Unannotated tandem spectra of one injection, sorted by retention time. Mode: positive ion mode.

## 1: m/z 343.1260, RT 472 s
     Mass Intensity
===================
  127.069       168
  155.069       536
  189.044       999
  268.046       278

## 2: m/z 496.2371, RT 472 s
     Mass Intensity
===================
  155.071       132
  229.152       346
  286.132       999
  287.066        82
  296.133        57
  365.286       146
  382.167        78
  409.219       448
  478.257       305
  479.167        52

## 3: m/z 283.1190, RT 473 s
     Mass Intensity
===================
  211.158       223
  223.141       102
  235.095       194
  236.070        57
  239.117       999
  240.091       179
  247.105       214
  248.071        40
  265.059       227
  266.056        52

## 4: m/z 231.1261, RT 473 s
     Mass Intensity
===================
  149.118       999
  150.009       166
  206.987        59
  213.139       126

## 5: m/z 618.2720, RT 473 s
     Mass Intensity
===================
  422.103       144
  519.169       107
  521.253       458
  549.148       163
  550.101        79
  551.247       125
  573.203        77
  581.219       276
  582.204        85
  590.223       999
  591.224       192
  599.245       141
  600.187       205
  601.277       115

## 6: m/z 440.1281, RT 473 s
     Mass Intensity
===================
  155.013       440
  167.094       211
  268.120       253
  286.080       999
  337.095       572
  343.079       676
  344.125       149
  365.160       328
  368.181       151
  377.123       454
  394.254       549
  412.114       288
  422.158       671
  423.080       204

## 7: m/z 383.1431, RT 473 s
     Mass Intensity
===================
  214.251        66
  268.093        43
  285.034        47
  286.054       999
  286.961       173
  311.160       113
  312.071        46

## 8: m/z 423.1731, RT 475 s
     Mass Intensity
===================
  279.155       115
  357.200       599
  387.192        57
  405.185       999
  406.182        56

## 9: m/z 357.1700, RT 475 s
     Mass Intensity
===================
  134.995        61
  141.118        62
  164.038       628
  165.134        93
  198.121       108
  210.124       149
  244.136       999
  245.092       115
  301.109        50
  311.177       765
  312.124       251

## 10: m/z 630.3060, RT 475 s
     Mass Intensity
===================
  318.165        87
  403.220        83
  415.196        70
  431.173       149
  460.202        49
  502.211       252
  517.198       380
  559.243       130
  573.224        49
  585.245       217
  602.263       999
  603.290       127
  612.260       766
  613.212       131

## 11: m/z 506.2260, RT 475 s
     Mass Intensity
===================
  171.093       155
  189.090       268
  290.146        43
  318.176       999
  319.118       128
  336.179       188
  431.228       111

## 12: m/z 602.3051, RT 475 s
     Mass Intensity
===================
  335.157       218
  344.084       212
  415.155       468
  457.222       516
  458.273       239
  517.133       210
  518.049       110
  528.272       999
  529.297       314
  557.303       375
  559.206       257
  560.291       143
  585.295       680
  586.364       162

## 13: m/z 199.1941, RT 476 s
     Mass Intensity
===================
   86.064       999
  136.113       163
  143.061        66
  153.105       139
  154.126        72
  171.171       105
  181.170        80

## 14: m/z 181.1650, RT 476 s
     Mass Intensity
===================
   70.008       105
   86.059       560
  112.113        48
  113.047        86
  136.159        62
  153.144       999
  154.055        91

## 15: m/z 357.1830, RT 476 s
     Mass Intensity
===================
  117.134        53
  135.018        92
  140.979        71
  164.162       671
  165.119        80
  198.046       208
  210.172       172
  244.050       999
  245.168       151
  311.135       761
  312.148       272
  339.964        77

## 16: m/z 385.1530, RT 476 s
     Mass Intensity
===================
  164.139        69
  192.094       999
  193.043        91
  220.114       409
  221.065       124
  287.071        73
  288.044        58
  295.035        62
  337.160       108
  339.192       281
  340.097        45
  357.227       106
  367.169       414
  368.151       192

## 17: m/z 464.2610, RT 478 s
     Mass Intensity
===================
  183.173        47
  254.185       111
  268.243       132
  322.115        67
  367.152        51
  377.204       118
  436.241       999
  437.297       368
  446.212       171
  447.156        64

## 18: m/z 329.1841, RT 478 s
     Mass Intensity
===================
  155.093       145
  226.075       277
  226.973        55
  254.112       999
  255.139       126
  311.161        55

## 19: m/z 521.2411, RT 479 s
     Mass Intensity
===================
  359.196        85
  452.186       601
  476.159       194
  477.271        87
  485.149       137
  486.186       232
  492.206        99
  493.288       240
  494.347       213
  502.132       207
  503.188       999
  504.226       409
  505.021       173
  511.882       129

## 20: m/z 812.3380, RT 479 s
     Mass Intensity
===================
  415.182        53
  472.168       103
  571.262        87
  642.239        64
  665.268        51
  695.179        82
  699.201        57
  713.270       212
  714.285        86
  715.220        52
  784.290       415
  785.362       193
  794.337       999
  795.301       409

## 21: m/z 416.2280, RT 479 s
     Mass Intensity
===================
  171.057        51
  242.067       175
  313.150       438
  314.088        48
  341.162       999
  342.072       171
  387.172        77

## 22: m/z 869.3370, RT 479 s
     Mass Intensity
===================
  583.233       129
  624.286       323
  755.274       216
  803.317       151
  815.305        79
  821.018        81
  832.408       184
  837.250        91
  841.329       210
  845.764       111
  850.343       260
  851.283       999
  852.264       320
  860.292       125

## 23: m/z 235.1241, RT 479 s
     Mass Intensity
===================
  130.082       137
  150.120       131
  151.078       483
  162.082       107
  167.156       156
  172.112       160
  175.060       319
  179.101       999
  190.104       245
  206.093       102
  207.133       631
  208.078       122
  217.147       185
  218.131       758

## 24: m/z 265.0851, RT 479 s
     Mass Intensity
===================
  167.042       200
  169.056       210
  195.074       389
  206.072       230
  211.049       344
  219.092       168
  221.157       190
  222.058       479
  223.051       999
  235.132       780
  236.062       885
  237.068       671
  247.046       700
  247.979       206

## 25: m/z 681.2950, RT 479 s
     Mass Intensity
===================
  286.166       999
  287.171       119
  311.161       152
  339.174       319
  343.085       114
  396.145       621
  397.206       132
  493.238       620
  494.242       139
  511.214       894
  512.193       338
  568.238       117
  606.286       103
  663.327       111

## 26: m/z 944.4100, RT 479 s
     Mass Intensity
===================
  367.340       105
  602.272       999
  663.127       109
  762.255       116
  814.471       109
  820.570       117
  829.450       118
  890.350       106
  908.118       372
  909.413       225
  916.484       189
  925.670       500
  926.409       590
  927.481       455

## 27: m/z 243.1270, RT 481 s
     Mass Intensity
===================
  172.086       999
  173.055        79
  198.172       690
  199.186        82
  200.110       656
  200.968        68
  216.085       113
  226.067       206

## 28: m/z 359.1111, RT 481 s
     Mass Intensity
===================
  172.140        70
  243.085       941
  244.017       168
  252.082        63
  281.137       112
  285.149        50
  288.110        50
  297.100        97
  298.056        53
  316.165       999
  317.126       230
  323.145        69
  341.110       307
  342.059        81

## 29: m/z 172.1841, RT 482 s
     Mass Intensity
===================
  145.112       999
  146.069       159
  157.022       314
  158.035        48

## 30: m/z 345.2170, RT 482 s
     Mass Intensity
===================
  141.054        94
  169.085       282
  172.089       524
  215.171        49
  226.073       799
  226.905        93
  243.164       859
  244.067       109
  248.152       553
  249.005        98
  271.125       999
  272.269       129
  327.224        59
  328.181       268

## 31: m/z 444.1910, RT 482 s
     Mass Intensity
===================
  283.159       910
  373.140       194
  375.096       764
  376.082       252
  396.207       342
  398.111       189
  400.080       193
  408.189       205
  416.274       999
  417.264       318
  425.197       275
  426.213       868
  427.214       461
  428.955       309

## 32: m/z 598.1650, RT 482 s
     Mass Intensity
===================
  399.016        71
  430.093        75
  451.171       173
  456.111       115
  457.104        51
  501.143        51
  527.148       207
  528.138        61
  553.121        68
  570.164       648
  571.239       185
  580.182       999
  581.212       284

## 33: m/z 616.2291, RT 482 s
     Mass Intensity
===================
  398.103        55
  541.186       905
  542.167       243
  545.188        73
  570.164        68
  571.299        48
  580.208       119
  588.201        83
  598.263       999
  599.198       336

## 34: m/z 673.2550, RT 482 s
     Mass Intensity
===================
  244.228       104
  301.136       151
  373.124        78
  430.109       126
  559.186       122
  598.264       999
  599.267       193
  607.752       112
  636.278       110
  637.058        99
  644.249        94
  654.144       222
  655.199       398
  656.218       207

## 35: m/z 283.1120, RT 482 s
     Mass Intensity
===================
  211.132       205
  223.133       105
  235.104       218
  236.125        48
  239.123       999
  240.095       117
  247.106       214
  265.101       224

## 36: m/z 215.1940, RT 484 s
     Mass Intensity
===================
   68.015        65
  120.138       917
  170.079       148
  187.162       999

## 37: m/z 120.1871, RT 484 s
     Mass Intensity
===================
   91.054        40
   93.048       272
  103.082       999
  104.061        54

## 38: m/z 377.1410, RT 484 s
     Mass Intensity
===================
  243.036       999
  243.991       154
  359.129       160

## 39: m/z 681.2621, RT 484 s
     Mass Intensity
===================
  286.140       404
  287.212       129
  339.209       228
  368.192        66
  378.311        94
  396.246       589
  397.338       112
  476.209        52
  493.173       198
  494.191       193
  511.171       999
  512.141       254
  606.232        84
  663.269       122

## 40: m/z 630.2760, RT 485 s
     Mass Intensity
===================
  318.231        99
  415.202        91
  431.206       160
  474.239        88
  483.165        81
  502.277       368
  517.211       489
  559.275       168
  573.313        74
  585.268       247
  602.269       991
  603.278       110
  612.254       999
  613.191       145

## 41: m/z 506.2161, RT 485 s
     Mass Intensity
===================
  170.991       134
  189.116       207
  290.158        72
  318.077       999
  319.125       143
  336.208       211
  337.107        47
  431.134        77

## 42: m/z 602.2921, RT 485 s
     Mass Intensity
===================
  335.121       252
  344.232       227
  415.276       494
  438.361       156
  457.139       549
  458.158       199
  517.090       354
  528.199       791
  529.152       204
  557.248       398
  558.283       250
  559.191       138
  585.249       999
  586.296       194

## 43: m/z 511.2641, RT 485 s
     Mass Intensity
===================
  270.135        65
  341.222       161
  398.198       172
  409.263        43
  412.193       119
  466.258        94
  467.302        43
  483.242       999
  484.274       254
  493.307       155
  494.225        49

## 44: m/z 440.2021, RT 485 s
     Mass Intensity
===================
  171.082        45
  270.109        47
  299.263        76
  327.178       212
  341.193       194
  412.252       999
  413.259       186
  422.150       159

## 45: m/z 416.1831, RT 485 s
     Mass Intensity
===================
  171.055       103
  246.127        60
  270.160       208
  313.181        75
  341.158       999
  342.191        67
  398.174        63

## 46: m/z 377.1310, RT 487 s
     Mass Intensity
===================
  243.088       999
  243.968       115
  359.144       196

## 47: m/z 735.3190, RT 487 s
     Mass Intensity
===================
  450.243       250
  554.200       173
  576.235       177
  579.243       184
  621.226       409
  637.206       198
  692.204       174
  698.134       343
  702.822       226
  706.333       297
  716.266       756
  717.308       999
  718.317       714
  720.439       218

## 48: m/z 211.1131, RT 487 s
     Mass Intensity
===================
  167.074       143
  169.109       783
  170.097        85
  182.097        80
  193.145       999
  194.014       104
  205.051       222
  206.148       236
  207.240        66

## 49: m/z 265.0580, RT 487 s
     Mass Intensity
===================
  166.980       305
  169.024       291
  195.166       472
  206.052       110
  208.100       121
  211.147       388
  218.978       134
  222.080       853
  223.156       958
  235.129       999
  236.120       791
  237.099       834
  247.049       719
  248.209       263

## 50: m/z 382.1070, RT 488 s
     Mass Intensity
===================
  265.977       297
  283.023       183
  290.072       143
  323.099       113
  335.195       104
  336.289       158
  337.141       132
  338.106       164
  346.054       124
  353.183       999
  354.220       387
  363.126       547
  364.116       666
  365.125       378

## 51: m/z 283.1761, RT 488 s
     Mass Intensity
===================
  227.170       999
  228.164       219
  247.094       103
  254.103        43
  255.058       250
  256.097        68
  265.175       173
  266.199        83

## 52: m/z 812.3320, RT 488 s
     Mass Intensity
===================
  415.127       109
  472.033        97
  473.131        65
  526.199        72
  571.317       119
  630.215        68
  656.314       108
  696.144        50
  713.278       191
  714.155       111
  784.337       471
  785.304       199
  794.271       999
  795.309       255

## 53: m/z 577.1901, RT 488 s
     Mass Intensity
===================
  171.110        96
  260.107       999
  318.143       256
  407.129       133
  408.333        45
  431.115       118
  488.139       162
  559.180       108

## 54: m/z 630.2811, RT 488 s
     Mass Intensity
===================
  318.057        46
  403.158        62
  431.176       114
  457.247        40
  472.126        55
  474.177        49
  502.295       275
  517.205       273
  559.289       141
  585.150       152
  602.258       999
  612.298       774

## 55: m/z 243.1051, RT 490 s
     Mass Intensity
===================
  172.147       999
  173.077       149
  198.118       778
  199.087        74
  200.082       815
  201.084       114
  216.111       132
  226.107       232
  227.044        52

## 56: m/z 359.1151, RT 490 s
     Mass Intensity
===================
  172.066        45
  210.138        54
  243.070       999
  244.180       192
  280.965        47
  285.097        44
  297.114        99
  316.098       812
  316.984       166
  323.280        41
  341.101       361
  342.005        74

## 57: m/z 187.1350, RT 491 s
     Mass Intensity
===================
   68.034        49
   70.069       258
  120.091       346
  158.118        68
  160.091       805
  161.059        98
  170.078       999
  171.010       203

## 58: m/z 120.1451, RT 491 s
     Mass Intensity
===================
   93.046        63
  103.103       999
  104.107        74

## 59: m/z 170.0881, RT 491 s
     Mass Intensity
===================
   70.032       999
   91.068       259
   99.027        55
  114.037       101
  127.078       112
  129.031        51
  140.976       210
  142.178       152
  143.162       487
  151.956        51
  153.040       965
  153.976       318
  154.986       272
  164.017        69

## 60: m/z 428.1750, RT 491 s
     Mass Intensity
===================
  267.089       145
  339.112       168
  341.026       413
  362.122       199
  380.171       144
  381.259       156
  383.112       143
  392.208       208
  399.113       228
  400.226       286
  401.141       184
  409.133       231
  410.160       999
  411.138       580

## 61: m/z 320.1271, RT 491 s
     Mass Intensity
===================
  120.063       240
  275.112       673
  276.018        43
  292.113       999

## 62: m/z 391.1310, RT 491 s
     Mass Intensity
===================
  145.107        45
  219.086        51
  274.105       138
  302.078       999
  303.088        62
  318.150       107
  345.116        51
  363.127       114
  372.199        67
  373.182       368
  374.161       105

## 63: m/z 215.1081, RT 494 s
     Mass Intensity
===================
   68.020        69
  120.150       999
  170.098       128
  187.151       930
  188.147        56

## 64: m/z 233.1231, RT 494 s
     Mass Intensity
===================
   68.059        58
   86.066       999
  170.133       317
  173.139        64
  187.045       118
  188.090       271
  205.169        60
  215.145        95

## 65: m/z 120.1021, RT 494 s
     Mass Intensity
===================
   93.035       260
   94.204        73
  103.184       999
  104.071        56

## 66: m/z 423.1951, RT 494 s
     Mass Intensity
===================
  279.187       162
  357.166       999
  387.178       110
  405.168       944

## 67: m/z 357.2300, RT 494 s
     Mass Intensity
===================
  143.160        55
  164.096       110
  171.087       146
  175.126        91
  198.124       470
  199.094        81
  210.163       497
  211.172        49
  244.079       125
  311.219       999
  312.148       282

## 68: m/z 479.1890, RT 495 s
     Mass Intensity
===================
  158.059       136
  160.031       145
  176.162       133
  284.080        83
  302.090       419
  317.186       385
  318.081        76
  320.091       999
  321.110       107
  443.101        94
  451.159        92
  460.151       181
  461.133       564
  462.180       152

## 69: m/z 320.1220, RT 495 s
     Mass Intensity
===================
  127.096        46
  130.108        65
  158.071       378
  176.045       538
  284.082       107
  302.140       999
  303.101        59

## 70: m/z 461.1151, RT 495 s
     Mass Intensity
===================
  158.095        81
  160.080       160
  284.104       299
  284.974       150
  302.046       218
  317.092       475
  326.011        88
  399.084       215
  425.010       130
  432.268        80
  442.111       161
  443.118       999
  444.059       263
  446.961        76

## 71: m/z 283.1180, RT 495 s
     Mass Intensity
===================
  211.148       226
  223.124       104
  235.111       224
  236.095        72
  237.162       422
  239.092       999
  240.066       190
  247.072       205
  248.009        44
  254.103        64
  255.078        74
  265.074       278
  266.047        48

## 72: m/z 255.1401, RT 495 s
     Mass Intensity
===================
  151.038        48
  169.050        62
  181.047        60
  187.097       129
  195.108        44
  199.097       999
  200.105       101
  212.153        83
  213.075        88
  219.137        48
  225.087       225
  237.120       249

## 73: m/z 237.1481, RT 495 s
     Mass Intensity
===================
  169.008       363
  170.006        44
  181.074       999
  182.027        98
  195.085       169
  208.169        53
  209.114        62
  219.115        79

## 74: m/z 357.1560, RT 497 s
     Mass Intensity
===================
  143.034        52
  164.052       127
  171.027       138
  175.129        87
  198.089       452
  199.100        93
  210.128       506
  211.091        45
  244.065       136
  311.205       999
  312.196       289

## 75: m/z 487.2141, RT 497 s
     Mass Intensity
===================
  171.038        67
  242.123       332
  313.127       655
  314.057        73
  317.063        60
  341.193       999
  342.126       149
  370.241       148
  398.146       310
  441.180        62
  469.262        97

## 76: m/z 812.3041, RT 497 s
     Mass Intensity
===================
  387.050        53
  454.071        50
  472.163       106
  472.989        52
  526.200        56
  571.196       105
  642.271        72
  713.253       238
  714.275       128
  715.266        47
  784.313       503
  785.305       147
  794.323       999
  795.275       340

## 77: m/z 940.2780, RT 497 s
     Mass Intensity
===================
  469.392       210
  509.149       153
  616.316       175
  656.277       187
  750.307       146
  782.900       185
  847.413       147
  874.529       338
  890.032       154
  903.364       168
  904.338       407
  921.502       686
  922.401       999
  923.343       467

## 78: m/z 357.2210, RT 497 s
     Mass Intensity
===================
  130.064        45
  143.078        54
  164.139       128
  171.138       150
  175.056        84
  198.116       523
  199.099        96
  210.109       593
  211.126        69
  244.079       130
  289.122        41
  311.146       999
  312.157       430

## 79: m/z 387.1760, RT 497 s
     Mass Intensity
===================
  323.126        42
  339.198       999
  340.156       544
  341.136       120
  342.082        40
  357.167       503
  358.170       181
  359.182       123
  360.128        70
  368.255        58
  369.182       584
  370.171       288

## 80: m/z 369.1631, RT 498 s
     Mass Intensity
===================
  194.094       152
  210.140       696
  211.185       157
  228.088       171
  255.156       145
  256.041       131
  295.175       171
  323.234       871
  324.174       447
  339.173       178
  341.223       999
  342.094       154
  351.082       398
  352.191       108

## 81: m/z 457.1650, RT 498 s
     Mass Intensity
===================
  313.177       123
  391.141       773
  392.140        94
  421.158        64
  439.186       999
  440.151       100

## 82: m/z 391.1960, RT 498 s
     Mass Intensity
===================
  128.091        83
  130.079        43
  143.087        81
  153.076        44
  171.100       221
  175.080       107
  198.100       795
  199.086       165
  244.094       999
  245.078       207
  323.160        41
  345.119       963
  346.119       317

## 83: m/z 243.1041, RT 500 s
     Mass Intensity
===================
  172.133       999
  173.101        93
  198.128       684
  199.102        71
  200.085       678
  201.073        99
  216.045       122
  226.048       198

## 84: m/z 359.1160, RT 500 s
     Mass Intensity
===================
  228.052        59
  243.053       999
  244.081       380
  252.021        69
  253.965        62
  281.124       112
  288.197       141
  297.027        73
  297.948        61
  316.126       832
  317.109       209
  330.236        83
  341.138       269
  342.018       217

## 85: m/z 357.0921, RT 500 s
     Mass Intensity
===================
  243.093       999
  244.137       231
  283.122        43
  297.068       177
  314.120        89
  339.102       215
  340.189        76

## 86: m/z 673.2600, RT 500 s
     Mass Intensity
===================
  242.041       130
  318.064        60
  338.160        43
  356.170       882
  357.151       151
  460.147        44
  488.152        45
  503.206       158
  504.163       112
  531.229       283
  559.245       999
  560.235       293
  655.234        64

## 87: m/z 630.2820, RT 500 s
     Mass Intensity
===================
  318.044        55
  403.071        66
  431.282       191
  460.208        54
  502.197       124
  503.167        53
  517.270       331
  528.193        81
  559.254       146
  585.308       142
  602.265       999
  603.299       192
  612.269       760
  613.318       108

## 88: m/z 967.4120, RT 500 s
     Mass Intensity
===================
  465.383       240
  779.183       330
  782.310       474
  783.391       197
  903.819       279
  910.960       208
  914.419       195
  920.989       219
  923.291       316
  932.382       435
  940.593       245
  948.283       225
  949.298       999
  950.228       334

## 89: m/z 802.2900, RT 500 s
     Mass Intensity
===================
  286.175       180
  578.286       270
  686.306       556
  687.277       186
  704.216       756
  765.172       301
  766.282       774
  767.278       566
  774.417       260
  775.305       178
  783.268       999
  784.373       575
  785.267       718
  793.395       186

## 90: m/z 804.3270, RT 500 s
     Mass Intensity
===================
  689.334       174
  706.235       159
  707.149       163
  728.421       189
  737.431       243
  739.566       268
  767.324       279
  768.215       314
  775.291       245
  776.344       333
  785.240       999
  786.264       501
  787.197       234
  794.397       162

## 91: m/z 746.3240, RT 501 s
     Mass Intensity
===================
  461.102       148
  464.385       183
  465.286       131
  479.213       164
  493.238       285
  519.164       162
  536.199       155
  604.309       161
  700.249       156
  717.365       183
  718.343       999
  719.285       218
  728.399       839
  729.384       364

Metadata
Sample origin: Trichophyton erinacei
Acquired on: Orbitrap Fusion
Material: culture broth extract
Extract: HP-20 resin, acetone eluate
Medium: Sabouraud dextrose broth
Strain: IMI 101051
Project: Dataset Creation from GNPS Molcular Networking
